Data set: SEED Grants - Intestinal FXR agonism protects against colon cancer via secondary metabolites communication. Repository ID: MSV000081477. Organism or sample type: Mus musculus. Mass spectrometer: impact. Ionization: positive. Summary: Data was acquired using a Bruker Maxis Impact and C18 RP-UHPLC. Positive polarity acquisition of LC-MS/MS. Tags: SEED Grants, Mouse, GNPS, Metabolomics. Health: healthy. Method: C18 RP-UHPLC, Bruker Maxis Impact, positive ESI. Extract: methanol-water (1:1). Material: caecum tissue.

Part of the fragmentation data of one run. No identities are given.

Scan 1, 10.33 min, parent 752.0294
(525.3507 1000);
(737.5009 996);
(496.3296 921);
(447.2957 890);
(467.3104 847);
(563.3811 843);
(505.3378 780);
(175.1335 751);
(583.3953 749);
(233.1747 738)

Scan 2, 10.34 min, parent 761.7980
(233.1764 1000);
(447.2927 762);
(175.1349 741);
(117.0902 725);
(505.3354 635);
(679.4625 633);
(431.2812 576);
(496.3279 542);
(607.4075 499);
(491.3201 457)

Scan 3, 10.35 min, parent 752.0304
(438.2897 1000);
(117.0907 809);
(389.2507 808);
(583.3926 793);
(175.1331 789);
(447.2941 774);
(554.3717 759);
(233.1749 715);
(612.4140 707);
(621.4210 695)

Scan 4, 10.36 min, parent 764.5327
(764.5261 1000);
(447.2920 353);
(233.1775 344);
(525.3513 316);
(496.3352 316);
(489.3206 298);
(583.3965 272);
(634.4353 253);
(737.5123 245);
(547.3664 224)

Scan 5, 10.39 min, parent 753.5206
(753.5197 1000);
(554.3729 564);
(525.3503 547);
(737.5092 502);
(612.4161 474);
(679.4655 472);
(438.2884 434);
(496.3300 428);
(447.2921 423);
(583.3946 423)

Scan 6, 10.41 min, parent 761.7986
(117.0906 1000);
(175.1346 916);
(233.1762 887);
(438.2894 796);
(737.5030 748);
(447.2960 658);
(547.3657 620);
(496.3303 602);
(634.4362 573);
(525.3526 572)

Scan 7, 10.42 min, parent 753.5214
(753.5194 1000);
(737.5097 414);
(496.3327 377);
(467.3112 370);
(447.2938 367);
(583.3943 363);
(438.2917 362);
(409.2668 356);
(554.3765 349);
(505.3405 340)

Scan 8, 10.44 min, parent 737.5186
(554.3737 1000);
(525.3528 973);
(505.3382 934);
(679.4614 855);
(447.2950 847);
(409.2694 808);
(438.2883 723);
(583.3959 712);
(467.3104 708);
(583.8974 706)

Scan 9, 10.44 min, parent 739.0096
(739.0082 1000);
(496.3311 464);
(467.3091 442);
(612.4155 408);
(737.5057 393);
(525.3544 380);
(583.3945 364);
(554.3759 356);
(438.2897 343);
(505.3363 340)

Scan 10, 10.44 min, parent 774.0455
(175.1342 1000);
(117.0924 914);
(233.1773 764);
(714.9747 635);
(540.3523 606);
(505.3326 590);
(467.3100 549);
(709.4783 535);
(291.2227 530);
(738.5005 527)

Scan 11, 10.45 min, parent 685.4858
(447.2994 1000);
(679.4554 880);
(389.2541 825);
(438.2903 821);
(563.3839 808);
(621.4249 711);
(467.3170 703);
(331.2094 586);
(505.3446 582);
(680.4649 541)

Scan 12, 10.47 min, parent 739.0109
(739.0065 1000);
(737.5072 432);
(525.3513 397);
(496.3294 391);
(583.3956 370);
(447.2952 355);
(525.8563 330);
(554.3726 323);
(409.2714 314);
(467.3123 307)

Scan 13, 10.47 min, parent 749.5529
(447.2960 1000);
(175.1340 925);
(467.3130 922);
(737.5063 917);
(505.3373 899);
(496.3302 899);
(679.4620 882);
(233.1750 873);
(389.2531 831);
(621.4193 767)

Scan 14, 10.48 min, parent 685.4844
(438.2903 1000);
(389.2528 984);
(679.4697 879);
(447.2932 876);
(467.3079 698);
(505.3402 628);
(233.1746 583);
(563.3878 572);
(621.4200 570);
(175.1345 479)

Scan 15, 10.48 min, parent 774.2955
(175.1336 1000);
(115.0739 969);
(505.3338 921);
(525.3502 892);
(525.8647 615);
(117.0911 604);
(233.1752 589);
(563.3787 581);
(389.2545 536);
(709.4757 524)

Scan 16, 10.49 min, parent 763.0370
(117.0916 1000);
(233.1748 766);
(737.5025 659);
(525.3508 657);
(175.1351 580);
(621.4166 548);
(679.4630 522);
(723.4875 511);
(576.3876 487);
(505.3417 484)

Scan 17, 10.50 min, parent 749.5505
(175.1334 1000);
(737.5048 960);
(438.2898 833);
(447.2951 798);
(496.3298 790);
(505.3367 781);
(679.4627 755);
(554.3756 702);
(621.4203 674);
(525.3535 633)

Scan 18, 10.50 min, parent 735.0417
(679.4622 1000);
(447.2952 941);
(438.2896 919);
(505.3351 870);
(233.1762 863);
(563.3795 840);
(554.3769 830);
(175.1334 825);
(525.3516 798);
(467.3121 758)

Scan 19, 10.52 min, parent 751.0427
(438.2893 1000);
(496.3340 966);
(554.3742 934);
(737.5063 918);
(467.3102 850);
(583.3978 826);
(447.2963 816);
(525.3542 808);
(563.3805 773);
(679.4626 765)

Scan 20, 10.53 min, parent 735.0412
(447.2962 1000);
(583.3931 823);
(525.3522 777);
(175.1331 726);
(496.3338 704);
(621.4191 683);
(389.2524 657);
(505.3353 656);
(563.3770 656);
(438.2892 638)

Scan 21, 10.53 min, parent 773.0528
(117.0899 1000);
(175.1353 733);
(233.1780 696);
(621.4198 583);
(738.7616 569);
(447.2934 541);
(525.3550 457);
(737.5125 438);
(593.3885 417);
(453.2980 403)

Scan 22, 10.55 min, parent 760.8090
(233.1752 1000);
(491.3210 824);
(737.5018 747);
(175.1332 721);
(563.3785 709);
(496.3323 709);
(525.3533 688);
(117.0915 686);
(157.1226 586);
(547.3665 568)

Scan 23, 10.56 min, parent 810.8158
(737.5034 1000);
(621.4198 943);
(679.4626 803);
(117.0915 756);
(175.1343 748);
(447.2935 729);
(795.5439 696);
(505.3383 679);
(563.3803 623);
(389.2513 567)

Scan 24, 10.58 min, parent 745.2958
(175.1335 1000);
(563.3790 961);
(621.4230 780);
(233.1758 760);
(117.0914 729);
(679.4641 632);
(447.2989 601);
(115.0773 543);
(505.3362 518);
(506.3393 508)

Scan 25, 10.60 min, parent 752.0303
(409.2676 1000);
(525.3527 976);
(496.3301 916);
(447.2952 877);
(737.5043 848);
(583.3950 844);
(438.2902 814);
(641.4355 758);
(467.3102 752);
(505.3374 718)

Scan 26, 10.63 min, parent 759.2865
(233.1751 1000);
(175.1328 881);
(737.5057 545);
(429.2845 538);
(679.4626 529);
(563.3785 480);
(115.0749 454);
(525.3530 438);
(549.3683 429);
(117.0897 424)

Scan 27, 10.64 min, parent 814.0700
(811.8087 1000);
(812.3010 922);
(621.4191 849);
(679.4641 824);
(737.5060 735);
(812.0540 726);
(505.3370 602);
(795.5438 556);
(738.5074 536);
(389.2517 514)

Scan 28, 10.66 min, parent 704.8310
(447.2894 1000);
(389.2495 930);
(331.2087 898);
(621.4217 873);
(467.3076 747);
(525.3448 594);
(563.3758 555);
(233.1725 498);
(679.4650 496);
(175.1353 480)

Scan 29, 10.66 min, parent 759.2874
(175.1327 1000);
(117.0917 868);
(737.5068 833);
(563.3806 735);
(233.1764 708);
(496.3285 677);
(723.4877 614);
(549.3669 542);
(389.2475 539);
(505.3360 530)

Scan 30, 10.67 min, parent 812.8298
(621.4216 1000);
(563.3774 923);
(679.4634 879);
(795.5472 873);
(737.5038 724);
(738.5073 617);
(117.0934 573);
(583.3917 500);
(233.1763 498);
(505.3396 479)

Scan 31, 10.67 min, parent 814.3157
(812.0536 1000);
(795.5441 819);
(811.8112 818);
(737.5029 785);
(621.4204 771);
(812.3103 645);
(679.4664 608);
(505.3434 436);
(438.2940 433);
(447.2937 418)

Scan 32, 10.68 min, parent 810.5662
(679.4603 1000);
(621.4197 881);
(563.3786 830);
(175.1343 822);
(795.5461 717);
(233.1762 669);
(737.5039 654);
(447.2972 576);
(505.3398 572);
(117.0901 462)

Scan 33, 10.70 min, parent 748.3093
(447.2950 1000);
(505.3374 998);
(563.3798 923);
(737.5067 900);
(621.4216 848);
(175.1329 831);
(679.4630 791);
(496.3299 757);
(233.1748 727);
(554.3720 721)

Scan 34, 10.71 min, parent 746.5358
(117.0918 1000);
(563.3802 963);
(505.3383 928);
(175.1327 847);
(233.1776 812);
(447.2947 796);
(679.4659 613);
(621.4210 535);
(737.5071 484);
(389.2525 470)

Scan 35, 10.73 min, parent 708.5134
(495.2672 1000);
(551.3326 896);
(607.3927 860);
(663.4546 499);
(496.2718 417);
(608.3948 336);
(664.4593 286);
(552.3326 284);
(706.4907 200);
(439.2076 178)

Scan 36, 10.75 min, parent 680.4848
(495.2672 1000);
(551.3344 948);
(607.3953 584);
(496.2688 318);
(439.2044 312);
(552.3330 240);
(608.3956 217);
(663.4531 193);
(664.4702 115);
(609.3941 85)

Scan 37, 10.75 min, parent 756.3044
(753.2708 1000);
(753.5208 976);
(753.7698 866);
(753.0191 386);
(754.0237 358);
(754.2701 232);
(754.5231 120);
(583.8994 74);
(175.1343 71);
(447.2913 70)

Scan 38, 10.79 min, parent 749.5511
(447.2944 1000);
(467.3109 975);
(737.5023 871);
(583.3933 854);
(505.3372 798);
(679.4636 793);
(525.3527 790);
(496.3291 787);
(563.3790 777);
(175.1334 753)

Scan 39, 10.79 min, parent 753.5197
(753.5182 1000);
(496.3312 480);
(525.3519 457);
(583.3939 408);
(554.3724 405);
(737.5046 372);
(467.3107 366);
(438.2892 362);
(612.4148 347);
(447.2947 343)

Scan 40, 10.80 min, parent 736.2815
(233.1803 1000);
(438.2915 941);
(175.1340 895);
(496.3288 839);
(554.3707 836);
(389.2533 821);
(621.4204 750);
(563.3760 697);
(447.2932 684);
(679.4631 648)

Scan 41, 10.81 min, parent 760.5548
(175.1332 1000);
(233.1768 937);
(737.5059 845);
(679.4670 704);
(563.3782 676);
(447.2948 665);
(612.4106 618);
(525.3524 614);
(438.2892 604);
(641.4402 568)

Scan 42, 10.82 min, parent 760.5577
(175.1331 1000);
(233.1758 792);
(737.5013 562);
(117.0908 559);
(679.4609 557);
(505.3352 540);
(467.3092 533);
(389.2503 522);
(549.3639 510);
(554.3691 475)

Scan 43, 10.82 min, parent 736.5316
(679.4625 1000);
(563.3783 961);
(175.1326 959);
(467.3135 911);
(447.2952 803);
(525.3501 782);
(583.3946 754);
(438.2852 753);
(505.3421 733);
(429.2824 670)

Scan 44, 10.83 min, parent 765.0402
(409.2686 1000);
(621.4152 777);
(233.1735 752);
(447.2920 745);
(467.3109 713);
(175.1333 710);
(641.4381 661);
(525.3535 654);
(753.2734 611);
(737.5186 595)

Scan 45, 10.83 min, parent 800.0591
(175.1355 1000);
(612.4131 727);
(737.5070 672);
(621.4173 559);
(233.1736 544);
(554.3807 517);
(641.4409 513);
(117.0930 480);
(438.2845 474);
(795.5486 453)

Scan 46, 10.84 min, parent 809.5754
(117.0905 1000);
(505.3390 648);
(447.2924 632);
(233.1761 602);
(175.1329 553);
(795.5476 524);
(737.5013 509);
(563.3812 508);
(621.4246 442);
(612.9144 397)

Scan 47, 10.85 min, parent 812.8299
(795.5499 1000);
(563.3796 931);
(679.4634 905);
(737.5132 888);
(621.4257 762);
(738.5134 634);
(117.0916 590);
(115.0749 565);
(175.1370 538);
(233.1750 535)

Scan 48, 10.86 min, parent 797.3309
(753.5175 1000);
(753.2718 834);
(753.7712 391);
(117.0924 348);
(175.1320 330);
(233.1739 321);
(115.0738 252);
(447.3000 251);
(753.0159 250);
(637.4111 236)

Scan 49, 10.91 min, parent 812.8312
(737.5071 1000);
(679.4623 907);
(621.4239 604);
(563.3763 603);
(795.5555 584);
(117.0908 574);
(505.3335 516);
(738.5038 426);
(389.2538 417);
(525.3549 410)

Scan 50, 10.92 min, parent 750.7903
(496.3303 1000);
(525.3517 865);
(467.3096 822);
(554.3720 798);
(505.3358 791);
(583.3934 778);
(447.2950 731);
(438.2877 688);
(737.5063 675);
(612.4152 654)

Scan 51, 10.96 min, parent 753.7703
(496.3304 1000);
(525.3527 971);
(753.7687 904);
(583.3918 870);
(467.3115 862);
(438.2894 802);
(554.3734 800);
(409.2674 788);
(612.4175 701);
(737.5029 698)

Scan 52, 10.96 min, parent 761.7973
(233.1768 1000);
(175.1321 857);
(117.0920 649);
(496.3316 542);
(157.1230 510);
(737.5095 442);
(621.4184 428);
(665.4470 422);
(447.2964 402);
(389.2543 399)

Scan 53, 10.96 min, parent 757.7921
(175.1335 1000);
(754.0178 812);
(233.1755 681);
(754.2700 672);
(115.0761 641);
(117.0922 588);
(505.3386 510);
(496.3312 481);
(737.5007 427);
(447.2949 385)

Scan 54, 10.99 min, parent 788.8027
(175.1344 1000);
(117.0917 611);
(233.1717 565);
(467.8120 542);
(563.3840 469);
(447.2948 439);
(612.9151 421);
(505.3390 417);
(679.4616 400);
(737.5078 397)

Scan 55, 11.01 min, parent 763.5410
(447.2933 1000);
(233.1733 994);
(175.1339 941);
(737.5000 881);
(641.4346 772);
(438.2874 737);
(679.4606 724);
(117.0911 686);
(409.2661 675);
(563.3737 615)

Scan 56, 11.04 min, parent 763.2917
(621.4173 1000);
(447.2943 922);
(233.1751 847);
(175.1326 820);
(117.0915 780);
(505.3348 773);
(679.4608 760);
(583.3923 636);
(612.9130 635);
(467.3112 611)

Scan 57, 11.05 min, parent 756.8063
(753.7695 1000);
(753.2648 963);
(753.5181 842);
(754.0204 638);
(753.0202 255);
(754.2712 214);
(754.5275 112);
(117.0918 112);
(233.1758 85);
(525.3487 75)

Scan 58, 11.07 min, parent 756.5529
(753.5186 1000);
(753.2665 635);
(753.7711 624);
(753.0170 428);
(754.0186 260);
(754.2704 156);
(175.1355 90);
(496.3330 68);
(754.5278 58);
(670.4509 56)

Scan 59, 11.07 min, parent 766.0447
(764.5240 1000);
(764.0248 883);
(764.2711 873);
(753.2710 614);
(175.1326 458);
(679.4600 412);
(583.3916 387);
(467.3101 379);
(563.3768 340);
(612.4107 326)

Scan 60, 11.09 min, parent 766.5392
(764.2736 1000);
(753.2690 959);
(764.5285 775);
(737.5001 615);
(765.0251 489);
(764.0208 457);
(753.5287 439);
(764.7793 418);
(753.7742 382);
(670.4614 341)
